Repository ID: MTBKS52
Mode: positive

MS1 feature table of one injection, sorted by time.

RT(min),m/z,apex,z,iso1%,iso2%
14.24,768.343,3.9e1,-,-,-
14.24,1251.560,2.9e1,-,-,-
14.24,661.285,2.3e1,-,-,-
14.24,142.993,1.6e1,-,-,-
14.25,271.184,7.0e1,-,-,-
14.25,1249.549,5.2e1,-,-,-
14.25,385.679,4.4e1,-,-,-
14.25,650.369,2.7e1,-,-,-
14.25,1251.536,2.2e1,-,-,-
14.26,184.985,6.9e1,-,-,-
14.26,561.289,3.8e1,-,-,-
14.26,749.375,3.3e1,-,-,-
14.26,145.960,2.5e1,-,-,-
14.26,665.361,1.8e1,-,-,-
14.26,1443.783,1.7e1,-,-,-
14.27,626.279,6.0e1,-,-,-
14.27,767.329,5.5e1,-,-,-
14.27,223.982,3.2e1,-,-,-
14.27,1215.606,2.0e1,-,-,-
14.27,245.220,6.9e1,-,-,-
14.27,626.290,6.4e1,2,68,-
14.27,736.428,3.0e1,-,-,-
14.27,435.257,2.4e1,-,-,-
14.27,817.327,1.9e1,-,-,-
14.27,562.805,1.4e1,-,-,-
14.28,893.401,4.8e1,-,-,-
14.28,338.266,3.7e1,-,-,-
14.28,269.176,2.0e1,-,-,-
14.29,584.387,6.8e1,-,-,-
14.29,411.186,3.7e1,-,-,-
14.29,181.119,2.3e1,-,-,-
14.29,386.177,2.1e1,-,-,-
14.29,233.145,2.0e1,-,-,-
14.30,597.351,6.1e1,-,-,-
14.30,649.373,3.4e1,-,-,-
14.30,167.104,2.9e1,-,-,-
14.30,112.519,2.7e1,-,-,-
14.30,543.139,1.9e1,-,-,-
14.30,991.479,1.6e1,-,-,-
14.31,673.369,5.6e1,-,-,-
14.31,167.110,2.6e1,-,-,-
14.31,395.237,2.2e1,-,-,-
14.31,299.189,2.2e1,-,-,-
14.31,917.438,1.8e1,-,-,-
14.31,291.103,1.7e1,-,-,-
14.32,947.450,2.6e1,-,-,-
14.32,660.411,2.5e1,-,-,-
14.32,491.153,1.4e1,-,-,-
14.33,1022.379,3.8e1,-,-,-
14.33,685.068,2.0e1,-,-,-
14.33,115.971,1.9e1,-,-,-
14.33,271.082,6.4e1,-,-,-
14.33,140.997,4.5e1,-,-,-
14.33,381.226,2.0e1,-,-,-
14.34,578.151,3.4e1,-,-,-
14.35,537.162,5.5e1,-,-,-
14.36,542.158,2.9e1,-,-,-
14.36,142.994,1.9e1,-,-,-
14.36,1019.362,1.8e1,-,-,-
14.36,110.021,1.5e1,-,-,-
14.37,540.162,7.7e1,-,-,-
14.37,186.977,2.9e1,-,-,-
14.37,552.509,1.7e1,-,-,-
14.38,988.439,3.0e1,-,-,-
14.38,141.987,2.8e1,-,-,-
14.38,245.879,1.5e1,-,-,-
14.38,468.432,1.3e1,-,-,-
14.38,484.249,2.5e1,-,-,-
14.39,1009.438,1.3e1,-,-,-
14.40,243.878,3.1e1,-,-,-
14.40,457.211,1.4e1,-,-,-
14.41,312.252,6.8e1,-,-,-
14.41,512.197,2.9e1,-,-,-
14.41,1025.384,2.4e1,-,-,-
14.41,484.242,2.3e1,-,-,-
14.42,617.377,3.0e1,-,-,-
14.43,599.376,2.5e1,-,-,-
14.43,145.954,1.9e1,-,-,-
14.43,142.992,1.7e1,-,-,-
14.44,417.216,3.7e1,-,-,-
14.44,433.209,2.9e1,-,-,-
14.44,685.081,2.5e1,-,-,-
14.44,272.084,2.4e1,-,-,-
14.44,618.564,1.6e1,-,-,-
14.44,601.384,1.9e1,-,-,-
14.45,101.075,2.6e1,-,-,-
14.45,990.467,2.0e1,-,-,-
14.45,100.016,1.6e1,-,-,-
14.46,290.602,6.3e1,-,-,-
14.46,502.191,5.0e1,-,-,-
14.46,917.435,2.3e1,-,-,-
14.46,165.988,1.6e1,-,-,-
14.47,988.447,4.9e1,-,-,-
14.47,539.654,2.3e1,-,-,-
14.47,545.335,1.6e1,-,-,-
14.47,1018.370,1.5e1,-,-,-
14.48,947.454,5.5e1,-,-,-
14.48,512.193,4.6e1,-,-,-
14.48,367.168,3.5e1,-,-,-
14.48,538.161,3.0e1,-,-,-
14.48,493.183,1.9e1,-,-,-
14.49,484.244,3.3e1,-,-,-
14.49,503.196,3.2e1,-,-,-
14.49,469.075,1.6e1,-,-,-
14.49,144.989,1.4e1,-,-,-
14.49,570.303,1.3e1,-,-,-
14.49,504.425,1.6e1,-,-,-
14.50,270.591,5.3e1,-,-,-
14.50,578.159,5.2e1,-,-,-
14.50,291.597,3.5e1,-,-,-
14.50,112.520,2.9e1,-,-,-
14.50,512.699,2.3e1,-,-,-
14.50,304.965,1.8e1,-,-,-
14.51,270.587,5.8e1,-,-,-
14.51,578.151,5.1e1,-,-,-
14.51,947.434,4.9e1,-,-,-
14.51,1025.402,2.8e1,-,-,-
14.51,511.704,2.6e1,-,-,-
14.51,391.207,2.3e1,-,-,-
14.51,1505.574,2.1e1,-,-,-
14.51,786.483,1.9e1,-,-,-
14.51,100.016,1.6e1,-,-,-
14.51,578.541,1.4e1,-,-,-
14.52,512.190,4.9e1,-,-,-
14.52,759.444,4.1e1,-,-,-
14.52,186.976,3.5e1,-,-,-
14.52,680.431,2.6e1,-,-,-
14.52,245.879,1.5e1,-,-,-
14.52,648.580,1.3e1,-,-,-
14.52,110.025,1.3e1,-,-,-
14.53,561.383,4.4e1,-,-,-
14.53,949.470,2.2e1,-,-,-
14.54,312.253,7.1e1,-,-,-
14.54,537.155,6.0e1,-,-,-
14.54,511.198,6.0e1,-,-,-
14.54,561.370,3.9e1,-,-,-
14.54,503.182,2.9e1,-,-,-
14.54,182.960,2.7e1,-,-,-
14.54,772.452,2.6e1,-,-,-
14.54,291.096,1.6e1,-,-,-
14.54,510.198,1.5e1,-,-,-
14.55,1022.382,4.9e1,-,-,-
14.55,990.444,3.2e1,-,-,-
14.55,620.563,1.7e1,-,-,-
14.55,607.126,1.5e1,-,-,-
14.55,541.659,1.4e1,-,-,-
14.55,758.450,6.9e1,-,-,-
14.55,705.405,5.1e1,-,-,-
14.55,314.265,4.3e1,1,23,-
14.55,468.242,2.8e1,-,-,-
14.56,290.599,5.9e1,-,-,-
14.56,302.967,5.9e1,-,-,-
14.56,723.415,3.5e1,1,58,-
14.56,528.305,1.4e1,-,-,-
14.57,989.449,4.6e1,-,-,-
14.57,568.131,1.4e1,-,-,-
14.58,542.157,4.7e1,-,-,-
14.59,314.270,5.9e1,-,-,-
14.59,450.240,1.8e1,-,-,-
14.59,686.092,1.3e1,-,-,-
14.60,142.995,2.3e1,-,-,-
14.60,223.988,2.2e1,-,-,-
14.60,544.156,1.3e1,-,-,-
14.60,184.987,6.6e1,-,-,-
14.60,566.519,2.2e1,-,-,-
14.60,158.962,1.5e1,-,-,-
14.60,532.464,1.5e1,-,-,-
14.61,290.603,3.9e1,-,-,-
14.61,1025.387,2.3e1,-,-,-
14.61,115.969,2.3e1,-,-,-
14.61,480.435,2.2e1,-,-,-
14.61,291.101,1.6e1,-,-,-
14.61,138.984,1.3e1,-,-,-
14.62,512.195,3.0e1,-,-,-
14.62,685.072,2.9e1,-,-,-
14.62,101.076,2.7e1,-,-,-
14.62,527.200,2.0e1,-,-,-
14.62,606.557,1.8e1,-,-,-
14.63,485.257,5.7e1,-,-,-
14.63,352.298,2.0e1,-,-,-
14.64,417.218,3.1e1,-,-,-
14.64,513.207,2.0e1,-,-,-
14.65,536.486,2.1e1,-,-,-
14.65,564.516,2.0e1,-,-,-
14.65,141.956,1.8e1,-,-,-
14.66,654.280,7.5e1,1,46,-
14.66,337.267,2.7e1,-,-,-
14.66,335.248,2.2e1,-,-,-
14.66,562.496,2.0e1,-,-,-
14.66,388.123,1.6e1,-,-,-
14.66,245.872,1.6e1,-,-,-
14.66,737.319,5.5e1,-,-,-
14.66,594.551,2.0e1,-,-,-
14.66,538.503,1.7e1,-,-,-
14.67,497.278,5.6e1,-,-,-
14.67,600.377,3.9e1,-,-,-
14.67,624.269,3.3e1,-,-,-
14.67,705.337,2.9e1,-,-,-
14.67,968.478,2.7e1,-,-,-
14.67,683.315,2.3e1,-,-,-
14.67,687.084,2.1e1,-,-,-
14.68,314.260,7.0e1,-,-,-
14.68,691.387,4.1e1,-,-,-
14.68,223.985,2.6e1,-,-,-
14.68,312.245,2.5e1,-,-,-
14.68,566.534,2.3e1,-,-,-
14.68,383.674,2.3e1,-,-,-
14.68,522.477,1.8e1,-,-,-
14.68,608.572,1.7e1,-,-,-
14.68,165.991,1.7e1,-,-,-
14.69,314.265,7.3e1,-,-,-
14.69,625.276,4.5e1,1,47,-
14.69,639.075,3.2e1,-,-,-
14.70,543.162,4.3e1,-,-,-
14.70,468.254,2.4e1,-,-,-
14.70,433.209,2.2e1,-,-,-
14.70,271.586,1.8e1,-,-,-
14.70,504.424,1.8e1,-,-,-
14.70,562.506,1.7e1,-,-,-
14.71,543.168,4.5e1,-,-,-
14.71,140.997,3.7e1,-,-,-
14.71,618.561,2.0e1,-,-,-
14.71,143.964,6.2e1,-,-,-
14.71,145.958,3.6e1,-,-,-
14.71,685.075,2.5e1,-,-,-
14.71,622.568,1.8e1,-,-,-
14.72,245.876,2.3e1,-,-,-
14.72,1023.392,2.3e1,-,-,-
14.72,616.365,2.0e1,-,-,-
14.72,684.109,2.0e1,-,-,-
14.72,486.264,1.8e1,-,-,-
14.72,638.607,1.3e1,-,-,-
14.73,550.486,2.9e1,-,-,-
14.73,989.430,2.4e1,-,-,-
14.73,413.257,1.3e1,-,-,-
14.74,674.393,2.8e1,-,-,-
14.74,508.461,2.4e1,-,-,-
14.74,688.075,1.4e1,-,-,-
14.74,609.139,1.3e1,-,-,-
14.75,508.243,5.5e1,-,-,-
14.75,243.882,4.8e1,-,-,-
14.75,284.904,2.0e1,-,-,-
14.76,485.257,6.7e1,-,-,-
14.76,506.232,4.4e1,-,-,-
14.76,483.245,2.6e1,-,-,-
14.76,632.569,1.3e1,-,-,-
14.76,968.448,2.1e1,-,-,-
14.76,520.445,2.1e1,-,-,-
14.77,536.487,3.2e1,-,-,-
14.77,337.259,1.9e1,-,-,-
14.77,646.577,1.8e1,-,-,-
14.78,743.389,5.7e1,-,-,-
14.78,417.228,1.8e1,-,-,-
14.79,302.969,5.9e1,-,-,-
14.79,580.535,2.7e1,-,-,-
14.79,496.455,2.5e1,1,45,-
14.80,508.236,5.9e1,-,-,-
14.80,673.382,5.6e1,-,-,-
14.80,141.986,5.2e1,-,-,-
14.80,744.376,3.4e1,-,-,-
14.80,223.981,2.7e1,-,-,-
14.81,115.966,2.4e1,-,-,-
14.81,486.265,2.0e1,-,-,-
14.81,692.403,2.0e1,-,-,-
14.81,300.967,1.8e1,-,-,-
14.81,457.207,1.3e1,-,-,-
14.81,581.529,1.3e1,-,-,-
14.82,873.445,4.7e1,-,-,-
14.82,182.965,3.9e1,-,-,-
14.82,110.023,2.1e1,-,-,-
14.82,507.437,2.1e1,-,-,-
14.82,927.177,1.5e1,-,-,-
14.82,593.545,1.4e1,-,-,-
14.82,578.523,3.3e1,-,-,-
14.82,482.441,2.3e1,-,-,-
14.83,138.974,1.9e1,-,-,-
14.83,649.602,1.3e1,-,-,-
14.84,991.461,2.3e1,1,57,-
14.84,622.573,2.2e1,-,-,-
14.84,101.015,1.7e1,-,-,-
14.85,352.163,4.1e1,-,-,-
14.85,354.161,2.3e1,-,-,-
14.85,529.215,1.8e1,-,-,-
14.86,550.499,2.4e1,-,-,-
14.86,480.435,2.1e1,-,-,-
14.86,618.377,1.8e1,-,-,-
14.87,632.554,1.7e1,-,-,-
14.87,601.385,3.4e1,-,-,-
14.87,646.588,2.0e1,-,-,-
14.87,506.232,1.8e1,-,-,-
14.87,513.217,1.3e1,-,-,-
14.88,599.359,4.2e1,-,-,-
14.89,594.551,2.5e1,-,-,-
14.89,518.444,1.5e1,-,-,-
14.90,600.376,6.2e1,-,-,-
14.90,580.549,3.2e1,-,-,-
14.90,674.593,1.5e1,-,-,-
14.91,447.226,5.7e1,-,-,-
14.91,576.513,3.3e1,-,-,-
14.91,691.421,1.9e1,-,-,-
14.91,644.565,1.6e1,-,-,-
14.91,185.988,1.3e1,-,-,-
14.92,243.880,7.0e1,-,-,-
14.92,449.243,5.8e1,-,-,-
14.92,620.555,2.4e1,-,-,-
14.92,496.452,2.3e1,-,-,-
14.92,117.965,1.6e1,-,-,-
14.93,566.533,2.8e1,-,-,-
14.93,580.173,2.8e1,-,-,-
14.93,145.957,4.2e1,-,-,-
14.93,550.504,3.1e1,-,-,-
14.93,593.539,1.7e1,-,-,-
14.94,467.255,7.2e1,-,-,-
14.94,539.166,6.6e1,-,-,-
14.94,145.962,3.8e1,-,-,-
14.94,616.365,2.4e1,-,-,-
14.95,142.991,3.3e1,-,-,-
14.95,512.475,2.3e1,-,-,-
14.95,113.970,2.1e1,-,-,-
14.95,486.258,1.8e1,-,-,-
14.96,506.239,1.9e1,-,-,-
14.96,561.474,1.6e1,-,-,-
14.96,567.533,1.5e1,-,-,-
14.96,167.984,1.3e1,-,-,-
14.98,354.323,7.7e1,-,-,-
14.98,182.962,5.5e1,-,-,-
14.98,336.315,4.9e1,-,-,-
14.98,550.490,2.7e1,-,-,-
14.98,642.445,2.7e1,-,-,-
14.98,616.543,2.3e1,-,-,-
14.98,241.881,2.2e1,-,-,-
14.98,684.109,1.5e1,-,-,-
14.98,577.514,1.4e1,-,-,-
14.98,263.231,6.3e1,-,-,-
14.98,335.155,5.3e1,-,-,-
14.98,510.471,4.3e1,-,-,-
14.98,622.575,2.7e1,-,-,-
14.98,509.240,2.2e1,-,-,-
14.98,532.451,2.0e1,-,-,-
14.98,628.541,1.5e1,-,-,-
14.99,548.477,3.6e1,-,-,-
14.99,572.474,2.1e1,-,-,-
14.99,547.460,1.8e1,-,-,-
14.99,790.455,1.7e1,-,-,-
14.99,264.222,1.5e1,-,-,-
15.00,338.156,7.8e1,-,-,-
15.00,243.878,7.4e1,-,-,-
15.00,830.444,4.9e1,-,-,-
15.00,508.442,3.8e1,-,-,-
15.00,596.563,2.6e1,-,-,-
15.00,291.602,1.4e1,-,-,-
15.01,186.982,5.4e1,-,-,-
15.01,767.388,3.2e1,-,-,-
15.01,539.502,1.8e1,-,-,-
15.01,113.522,1.7e1,-,-,-
15.02,534.459,3.8e1,-,-,-
15.02,608.559,3.3e1,-,-,-
15.02,165.989,3.3e1,-,-,-
15.02,286.905,1.7e1,-,-,-
15.02,601.364,1.5e1,-,-,-
15.02,656.560,1.4e1,-,-,-
15.03,223.988,4.5e1,-,-,-
15.03,447.222,3.4e1,-,-,-
15.03,494.433,3.1e1,-,-,-
15.03,606.554,2.9e1,-,-,-
15.03,113.967,2.5e1,-,-,-
15.03,117.961,2.5e1,-,-,-
15.03,567.533,1.9e1,-,-,-
15.03,239.231,1.4e1,-,-,-
15.04,284.901,3.7e1,-,-,-
15.04,578.536,3.0e1,-,-,-
15.04,576.503,2.8e1,-,-,-
15.04,714.444,1.3e1,-,-,-
15.04,302.965,4.3e1,-,-,-
15.04,449.244,4.1e1,-,-,-
15.04,101.515,3.5e1,-,-,-
15.04,167.987,1.9e1,-,-,-
15.04,156.992,1.9e1,-,-,-
15.04,466.411,1.6e1,-,-,-
15.04,617.544,1.6e1,-,-,-
15.05,609.225,5.5e1,1,39,-
15.05,245.878,4.1e1,-,-,-
15.05,559.336,2.3e1,-,-,-
15.06,115.970,5.7e1,-,-,-
15.06,542.177,3.3e1,-,-,-
15.06,600.379,2.8e1,-,-,-
15.06,970.523,2.1e1,-,-,-
15.06,525.497,1.5e1,-,-,-
15.06,101.971,1.4e1,-,-,-
15.07,564.499,3.5e1,-,-,-
15.07,113.972,3.0e1,-,-,-
15.07,713.437,2.8e1,-,-,-
15.07,337.262,2.0e1,-,-,-
15.08,508.245,7.6e1,-,-,-
15.08,975.491,7.0e1,1,65,-
15.08,590.520,3.2e1,-,-,-
15.08,602.530,2.4e1,-,-,-
15.08,580.181,2.3e1,-,-,-
15.08,158.967,2.3e1,-,-,-
15.08,156.988,2.2e1,-,-,-
